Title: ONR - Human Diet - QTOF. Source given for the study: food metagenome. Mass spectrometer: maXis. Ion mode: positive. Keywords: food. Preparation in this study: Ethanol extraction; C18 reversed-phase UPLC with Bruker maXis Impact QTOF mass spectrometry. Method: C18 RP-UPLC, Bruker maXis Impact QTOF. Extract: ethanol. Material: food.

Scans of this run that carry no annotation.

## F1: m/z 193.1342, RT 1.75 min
84.961	14
125.986	54
128.986	11
131.001	10
132.004	39
132.102	21
140.069	33
141.959	100
143.997	18
150.014	26
158.003	10
158.964	14
159.970	38
163.085	15
173.081	12
174.992	19
177.007	25
183.100	56
186.957	13
188.071	12

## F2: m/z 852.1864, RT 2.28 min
72.081	6
229.156	10
230.157	6
231.170	100
232.174	19
622.027	67
623.035	14
624.048	5

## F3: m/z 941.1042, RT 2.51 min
320.079	100
321.081	17
644.011	25
645.014	7

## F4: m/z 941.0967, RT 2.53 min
135.002	4
320.079	100
321.078	12
322.079	9
644.008	42
645.011	8

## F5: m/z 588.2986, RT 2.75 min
120.082	34
121.082	5
131.051	4
166.086	100
167.091	7
185.055	6
186.092	5
187.107	23
188.108	6
202.083	36
232.099	8
257.127	4
259.105	11
268.096	11
269.114	3
275.137	4
278.100	6
279.104	4
285.120	73
286.123	8
286.177	4
295.130	64
296.132	7
303.128	43
304.132	7
356.190	8
366.174	4
384.188	25
385.178	4
402.196	6
558.020	5
586.042	4

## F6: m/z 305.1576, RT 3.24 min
195.092	100
196.095	14
206.083	6
207.092	12
208.096	3
224.094	4
225.102	5
241.098	4
267.113	5
285.124	37
286.126	8
303.135	4
305.159	3

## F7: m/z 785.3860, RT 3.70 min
129.105	14
189.123	13
201.107	27
202.109	17
229.100	32
240.128	11
340.129	10
342.190	13
343.182	8
351.168	13
353.228	8
369.178	11
417.216	37
418.220	10
454.223	7
466.228	12
467.224	8
468.226	8
482.269	9
521.274	16
579.261	9
580.247	7
597.266	21
598.274	14
622.024	9
682.359	12
698.386	12
710.351	31
711.357	24
770.408	10
785.385	100

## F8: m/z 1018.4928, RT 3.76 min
284.123	12
285.128	4
292.130	6
294.147	6
312.155	4
313.159	3
322.140	29
323.141	5
340.150	8
369.216	5
397.209	27
398.213	5
496.276	18
497.276	4
605.258	5
606.258	3
643.329	100
644.332	34
645.335	7
718.342	6
817.408	5
856.438	4
934.448	8
935.454	6
964.461	23
965.459	11
966.467	3
982.472	4
1000.480	19
1001.482	9
1002.493	3
1018.492	22

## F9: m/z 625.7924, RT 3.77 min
85.029	3
127.039	4
145.051	4
287.056	14
477.992	5
526.758	4
535.761	60
536.263	34
536.765	13
537.268	3
540.007	8
541.011	7
592.387	5
616.787	100
617.288	66
617.789	26
618.291	7
622.028	47
623.032	86
624.034	17

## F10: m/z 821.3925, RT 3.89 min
216.126	4
217.136	9
221.128	3
223.144	4
245.114	100
246.118	10
249.122	11
251.139	5
261.123	9
269.146	3
279.134	26
280.138	5
287.163	3
297.145	11
315.156	7
346.176	5
358.176	7
392.186	4
415.233	3
489.235	46
490.237	10
491.244	3
493.245	13
494.250	3
505.245	4
523.253	7
659.338	4
737.347	11
738.350	5
749.348	5
767.358	12
768.360	5
803.379	6

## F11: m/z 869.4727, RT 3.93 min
198.124	9
226.119	60
227.122	7
243.145	6
246.144	8
327.167	6
355.162	95
356.164	16
357.175	8
372.187	8
412.185	5
426.236	14
437.204	6
454.230	76
455.233	16
474.257	7
497.273	9
511.256	5
525.266	33
526.271	9
539.320	9
567.315	32
568.318	9
596.342	22
597.342	6
624.335	70
625.338	26
682.341	13
683.344	5
699.367	100
700.369	37
701.373	7
709.423	13
737.419	42
738.423	18
869.472	85

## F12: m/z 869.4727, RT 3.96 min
198.124	8
226.119	55
227.123	10
243.144	6
246.147	6
355.162	100
356.164	18
357.175	9
372.189	10
396.226	7
426.237	14
437.204	6
454.230	74
455.233	17
474.255	8
497.272	6
525.266	33
526.271	8
539.320	6
567.315	30
568.320	10
596.342	19
597.343	8
607.305	7
624.335	64
625.338	27
626.334	5
682.343	13
699.367	90
700.369	36
701.372	8
709.424	14
710.427	6
737.419	45
738.421	16
869.470	65

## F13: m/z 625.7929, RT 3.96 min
85.029	4
145.051	4
393.972	4
477.990	5
478.991	4
535.256	3
535.762	36
536.264	19
536.765	7
540.009	12
541.011	11
558.016	4
559.020	3
592.383	3
616.787	53
617.288	36
617.790	14
618.294	5
622.029	59
623.032	100
624.033	19

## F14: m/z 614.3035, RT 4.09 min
86.097	40
192.066	70
193.069	10
210.124	11
220.061	63
221.065	8
226.083	17
237.087	11
238.120	13
245.186	23
276.100	11
290.151	19
294.147	13
304.093	30
304.131	14
306.109	14
311.171	19
318.144	17
321.157	23
334.103	100
335.107	19
339.168	22
352.111	10
369.214	54
370.125	10
370.220	12
372.157	12
401.180	10
402.166	32
417.177	8
419.191	31
420.196	9
447.189	32
449.240	28
515.249	11
560.273	9

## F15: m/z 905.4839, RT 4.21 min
228.132	1
244.093	3
253.167	1
305.165	1
322.183	1
355.163	1
358.138	3
435.221	1
443.227	1
448.345	1
454.197	1
471.223	2
472.225	1
584.302	1
585.327	1
662.399	2
663.407	1
740.405	1
742.342	1
755.429	1
758.418	4
759.419	1
791.433	1
888.459	1
889.473	1
902.507	1
903.513	1
905.483	100

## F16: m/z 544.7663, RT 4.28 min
70.066	3
97.029	3
105.071	3
121.064	6
128.071	4
129.101	4
133.101	3
145.049	4
146.061	4
159.091	3
161.132	12
188.071	14
205.099	4
212.131	3
230.141	4
255.210	5
430.330	5
457.206	41
457.709	26
458.207	4
469.740	4
479.137	3
512.244	3
526.757	3
535.760	100
536.261	62
536.764	21
537.262	5
544.764	3

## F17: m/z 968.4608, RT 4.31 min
217.133	6
245.114	100
246.119	13
316.167	5
327.170	12
337.155	4
345.181	6
355.166	13
356.166	3
373.173	4
392.185	7
396.193	13
397.197	3
408.189	5
426.203	30
427.206	8
444.212	9
462.226	4
489.234	86
490.238	24
491.235	3
560.271	24
561.272	9
640.313	6
642.323	5
670.324	12
671.324	6
806.402	4
884.417	8
914.428	24
915.431	12
950.446	11
951.450	6
965.489	10
966.492	8
968.462	7

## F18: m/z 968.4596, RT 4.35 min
217.132	5
228.103	5
245.114	100
246.117	13
247.112	4
327.166	7
355.164	10
356.172	4
363.193	4
391.186	4
392.183	6
396.192	8
408.197	4
426.205	14
427.206	6
444.216	4
462.224	6
489.237	78
490.236	21
491.232	5
523.261	5
560.271	22
561.279	4
585.313	4
640.310	4
642.328	5
670.323	9
884.410	6
885.404	5
897.422	5
914.417	9
915.429	9
916.430	4
950.455	12
951.439	5
965.548	4

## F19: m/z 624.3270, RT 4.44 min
120.081	9
217.134	3
219.149	6
227.103	4
247.144	3
475.993	3
477.990	5
540.007	12
558.017	4
622.029	100

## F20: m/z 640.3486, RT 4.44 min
86.097	20
150.091	45
164.107	36
180.102	72
182.118	38
198.112	37
212.130	38
216.124	85
217.127	18
234.135	16
244.094	35
247.182	20
263.176	94
264.180	22
265.190	17
275.177	43
291.172	23
293.187	100
294.189	18
303.172	70
305.163	20
311.198	41
321.182	22
322.188	42
358.136	18
435.271	19
548.351	16
548.793	19
598.325	55
598.827	52
599.327	17
604.324	25
604.827	32
613.333	69
613.832	66
614.339	26

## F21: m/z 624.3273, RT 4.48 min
477.989	4
540.006	11
558.017	3
622.028	100

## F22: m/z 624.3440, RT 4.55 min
86.097	3
183.113	6
201.124	14
229.119	5
393.971	3
475.994	3
477.990	5
540.006	13
558.017	4
622.028	100

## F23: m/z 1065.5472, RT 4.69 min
85.030	9
91.039	4
97.028	6
97.065	4
109.066	8
115.075	8
127.039	16
145.049	41
147.115	5
163.060	75
164.066	5
167.107	14
255.212	60
256.215	17
273.222	100
274.227	21
285.257	9
289.096	6
325.114	24
399.328	16
400.326	6
415.320	8
416.323	5
417.265	5
417.336	66
418.341	17
435.274	22
436.281	5
579.389	18
580.395	7
597.323	4
741.436	6
903.491	16
904.502	11
905.498	4
1065.542	54

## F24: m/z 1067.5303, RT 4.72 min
227.103	24
245.128	7
249.125	15
251.140	7
261.124	14
265.157	6
279.135	26
297.146	7
315.156	7
326.171	32
346.175	6
376.186	6
471.223	12
491.250	100
492.253	28
493.247	23
494.249	7
505.245	6
523.255	25
524.258	8
570.292	20
571.296	6
735.370	86
736.373	38
737.376	10
818.409	7
848.419	7
905.478	9
983.484	20
984.488	13
995.485	9
1013.496	30
1014.501	21
1049.517	22
1050.519	16
1067.528	10

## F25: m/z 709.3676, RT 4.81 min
70.065	14
86.097	16
101.070	14
120.080	13
150.059	10
199.108	36
217.134	12
227.103	96
228.104	18
249.128	18
279.171	20
298.177	16
307.168	21
314.190	11
315.192	12
326.171	55
327.175	14
342.181	37
343.180	18
355.165	8
408.223	8
427.268	19
455.264	46
456.272	16
457.206	9
472.254	14
475.222	56
476.229	19
555.321	14
583.323	100
584.328	41
585.321	8
618.326	9
633.320	12
706.859	29
707.356	28

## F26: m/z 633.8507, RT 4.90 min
70.067	10
86.097	27
136.076	30
138.056	12
174.078	10
184.064	8
193.098	23
195.079	9
240.098	9
253.169	12
271.108	100
271.180	17
272.111	11
283.107	12
288.205	20
299.104	40
301.119	65
302.122	16
311.105	21
319.130	43
320.135	11
329.115	44
347.124	14
353.189	9
371.191	19
401.286	12
402.290	8
412.189	14
514.374	26
515.372	10
591.829	25
592.329	18
597.827	9
606.837	17
607.337	18
625.408	10

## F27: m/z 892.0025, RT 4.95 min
86.099	9
135.002	7
136.076	85
137.079	17
169.133	40
181.098	59
183.150	23
197.130	23
211.145	19
245.192	10
258.111	17
275.102	25
280.167	12
292.130	100
293.132	29
308.159	7
310.215	10
342.239	39
343.236	9
393.180	8
393.245	9
421.173	76
422.175	12
583.348	7
615.868	8
617.289	14
681.417	26
681.915	18
682.417	8
730.377	26
731.376	9
769.408	11
787.405	12
799.491	8
826.440	7
892.002	69

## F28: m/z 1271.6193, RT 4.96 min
217.134	10
227.102	11
245.128	11
326.172	29
327.172	12
337.157	8
355.163	10
396.190	19
426.201	22
471.226	25
473.244	10
548.270	54
549.273	20
570.297	31
571.297	17
640.307	10
641.321	11
642.321	10
670.322	25
671.329	10
792.390	100
793.399	47
794.398	12
863.426	31
864.425	15
995.487	11
1187.584	9
1188.575	8
1199.572	8
1217.584	30
1218.597	18
1219.594	9
1253.615	21
1254.611	16
1255.622	11
1271.611	18

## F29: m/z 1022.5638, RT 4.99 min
211.145	18
231.171	23
280.119	12
324.230	14
370.142	29
372.156	14
382.142	19
400.153	37
441.309	46
499.184	46
500.188	15
511.184	27
529.194	62
530.197	18
547.206	18
725.314	13
730.954	21
731.455	13
879.965	17
880.466	13
936.507	13
937.009	14
941.539	12
980.040	30
980.543	36
981.044	22
986.542	18
987.045	13
995.046	81
995.548	100
996.049	63
996.549	25
1013.059	24
1013.558	29
1014.058	20
1022.565	28

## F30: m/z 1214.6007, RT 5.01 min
217.134	4
227.104	11
245.130	5
326.173	20
327.173	12
355.167	10
396.195	9
426.204	20
427.209	5
471.225	13
491.252	62
492.255	16
570.296	20
571.297	7
640.314	9
641.327	7
642.331	6
670.326	20
671.329	8
735.374	100
736.376	44
737.379	11
806.411	22
807.414	9
896.422	4
995.490	7
1130.559	7
1131.564	5
1142.561	4
1160.568	20
1161.570	15
1162.575	6
1196.588	15
1197.592	11
1198.595	4
1214.601	14

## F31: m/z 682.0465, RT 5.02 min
70.066	31
86.098	100
118.088	18
120.083	15
136.077	22
169.136	28
183.151	48
211.144	27
231.171	83
246.112	12
259.108	39
276.099	29
280.119	38
289.119	24
290.120	17
294.109	14
307.133	20
342.148	32
363.093	23
365.106	27
370.142	56
371.145	13
372.158	41
382.143	31
383.144	15
400.151	44
418.161	22
499.184	55
500.188	17
510.800	20
511.183	38
529.196	51
530.201	16
547.209	14
655.378	13

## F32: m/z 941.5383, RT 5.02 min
136.077	50
169.135	17
181.098	33
183.150	12
197.130	17
211.145	20
231.172	21
258.110	13
264.136	7
275.105	18
292.131	90
293.134	15
310.215	10
324.230	12
326.174	7
404.147	8
421.174	68
422.177	15
441.310	32
442.313	8
615.873	12
616.374	9
617.294	14
730.380	22
730.954	19
731.383	10
731.455	15
731.958	7
787.401	9
825.956	16
826.457	16
826.959	8
882.497	16
882.999	15
883.500	9
941.538	100

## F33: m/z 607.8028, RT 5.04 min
70.066	20
72.082	19
120.081	51
166.087	35
169.096	11
199.108	40
217.134	36
227.103	100
228.105	26
230.113	15
245.129	28
246.131	11
264.126	27
265.156	25
282.135	10
297.161	14
316.166	9
325.155	13
326.169	11
327.170	43
328.174	11
337.154	9
345.183	40
355.166	29
373.173	26
374.177	10
396.190	23
408.193	10
426.203	39
427.206	9
443.231	10
444.212	29
462.226	12
471.225	36
472.227	9
542.262	10

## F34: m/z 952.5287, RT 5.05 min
181.099	2
212.153	2
215.137	2
275.104	2
292.133	5
557.332	2
730.388	3
741.946	3
902.480	5
902.982	4
903.522	3
952.527	100

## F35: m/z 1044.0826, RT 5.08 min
70.066	3
200.140	3
227.103	5
245.114	100
246.117	10
308.194	3
326.171	4
342.183	6
355.161	8
356.151	3
373.171	5
455.267	10
472.293	6
486.258	4
491.251	9
545.751	4
546.257	4
555.325	3
583.324	33
584.324	11
585.333	4
638.351	5
682.393	4
735.370	4
827.428	36
828.430	20
829.437	8
865.475	6
926.497	3
933.533	4
1032.608	10
1033.615	4

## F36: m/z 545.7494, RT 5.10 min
72.083	3
120.081	43
166.088	10
219.149	4
227.100	4
228.101	3
245.130	3
326.147	12
335.158	15
335.657	6
348.664	6
349.156	13
349.654	8
354.150	4
358.161	36
358.663	17
359.169	6
390.675	8
391.174	8
399.679	100
400.181	48
400.682	18
413.675	39
414.178	12
414.680	6
415.179	4
422.682	22
423.184	13
423.682	3
449.216	5
463.210	6
472.214	24
472.716	8
545.748	25

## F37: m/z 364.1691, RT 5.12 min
72.083	5
103.055	8
120.080	100
121.084	11
221.090	6
275.127	9
317.137	9
323.149	7
326.148	25
326.651	6

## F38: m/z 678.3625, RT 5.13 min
70.067	7
120.082	12
166.087	7
199.105	12
217.136	7
219.152	5
227.104	30
228.108	6
245.126	4
259.153	4
265.156	7
287.152	4
298.179	4
326.172	13
351.214	100
352.217	10
359.706	4
367.178	4
373.196	6
398.197	4
427.266	6
491.251	9
498.299	4
522.316	7
604.297	4
621.354	15
622.356	4

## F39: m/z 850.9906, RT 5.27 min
70.066	10
86.098	22
169.134	98
170.138	12
183.149	42
197.129	19
211.144	43
231.172	76
310.214	8
324.229	16
338.134	72
339.135	8
367.237	8
409.208	70
410.211	13
437.204	100
438.206	23
441.308	46
442.317	20
510.804	8
522.306	7
550.288	48
551.292	12
559.327	8
607.310	18
630.839	8
631.339	13
654.377	7
679.372	9
679.864	8
683.395	10
711.396	15
721.912	8
730.953	11
735.908	7
736.416	10

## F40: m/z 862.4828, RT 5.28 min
169.132	5
227.144	6
231.172	12
241.074	3
338.140	4
409.209	3
437.198	11
473.281	8
474.283	4
550.284	4
573.805	5
741.953	3
742.443	5
803.958	3
812.438	7
812.964	7
813.452	7
862.483	100
